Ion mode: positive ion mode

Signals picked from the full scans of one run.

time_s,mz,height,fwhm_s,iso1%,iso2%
758,276.050,7.6e1,19,-,-
758,141.981,4.3e1,7,-,-
758,223.988,3.3e1,5,-,-
759,505.161,4.9e1,16,-,-
759,732.554,2.7e1,10,-,-
759,603.095,2.4e1,13,-,-
759,245.880,5.8e1,18,-,-
759,285.165,3.4e1,6,-,-
759,113.963,2.3e1,4,-,-
760,279.154,7.3e1,7,-,-
761,100.964,2.5e1,4,-,-
761,242.954,5.3e1,14,-,-
762,448.253,3.2e1,7,-,-
762,219.987,3.5e1,7,-,-
762,108.516,2.6e1,17,-,-
763,279.158,7.2e1,4,-,-
764,140.992,9.7e1,4,-,-
764,284.905,3.2e1,9,-,-
764,144.980,2.7e1,4,-,-
764,261.217,3.7e1,5,-,-
764,137.964,3.2e1,28,-,-
765,245.876,4.8e1,5,-,-
765,261.221,3.7e1,17,-,-
765,336.258,4.7e1,11,-,-
766,140.971,4.0e1,5,-,-
766,114.959,3.1e1,11,-,-
767,108.514,2.9e1,33,-,-
767,156.990,2.7e1,14,-,-
767,125.966,2.6e1,13,-,-
767,183.961,2.2e1,5,-,-
767,244.951,2.2e1,7,-,-
768,297.079,3.2e1,6,-,-
768,336.255,4.9e1,8,-,-
768,469.234,2.6e1,11,-,-
768,603.089,2.2e1,5,-,-
769,100.958,3.0e1,7,-,-
769,409.270,3.6e1,14,-,-
769,102.089,2.6e1,9,-,-
770,244.947,2.5e1,10,-,-
770,678.482,2.6e1,12,58,-
770,635.434,2.3e1,6,-,-
771,634.442,4.4e1,7,-,-
771,408.262,3.8e1,22,-,-
771,732.564,3.4e1,6,-,-
771,678.469,2.4e1,6,62,-
771,722.499,2.3e1,5,-,-
771,140.995,7.1e1,4,-,-
771,245.879,5.6e1,12,-,-
771,140.948,3.1e1,7,-,-
772,429.241,5.5e1,5,-,-
772,284.911,3.5e1,6,-,-
772,100.955,2.5e1,4,-,-
773,613.479,2.4e1,14,-,-
773,603.098,2.3e1,5,-,-
774,313.901,2.7e1,14,-,-
774,144.979,3.3e1,9,-,-
775,183.963,2.4e1,10,-,-
775,590.422,4.9e1,11,-,-
775,529.373,2.4e1,5,-,-
775,261.217,2.2e1,10,-,-
776,112.516,4.8e1,6,-,-
776,595.382,3.2e1,4,-,-
776,144.985,2.4e1,5,-,-
777,353.262,6.9e1,4,-,-
777,683.428,2.3e1,11,-,-
777,139.987,7.8e1,117,-,-
777,391.271,2.6e1,6,-,-
778,678.482,2.8e1,5,-,-
778,102.127,2.9e1,38,-,-
779,502.369,5.0e1,9,-,-
779,419.269,3.4e1,2,-,-
779,141.980,3.1e1,3,-,-
779,284.905,2.9e1,5,-,-
780,149.934,8.8e1,9,-,-
780,732.564,3.8e1,8,-,-
780,133.975,3.9e1,37,-,-
780,508.338,3.2e1,4,-,-
780,106.906,2.9e1,66,-,-
781,245.881,5.5e1,5,-,-
781,409.269,3.2e1,6,-,-
781,722.503,2.7e1,4,-,-
781,507.323,7.4e1,25,-,-
781,485.347,2.3e1,4,-,-
782,429.232,2.4e1,8,-,-
782,503.368,2.2e1,9,-,-
782,591.425,2.8e1,4,-,-
783,223.986,3.8e1,22,-,-
783,635.440,2.4e1,11,-,-
784,458.342,3.5e1,18,-,-
784,530.395,2.6e1,8,-,-
785,112.517,2.9e1,9,-,-
786,634.446,4.6e1,10,-,-
786,142.991,3.7e1,7,-,-
786,472.364,2.4e1,5,-,-
786,502.366,4.5e1,5,-,-
786,678.482,2.6e1,6,-,-
786,154.968,2.5e1,9,-,-
787,101.965,6.1e1,79,-,-
787,595.388,2.4e1,5,-,-
787,419.267,3.9e1,5,-,-
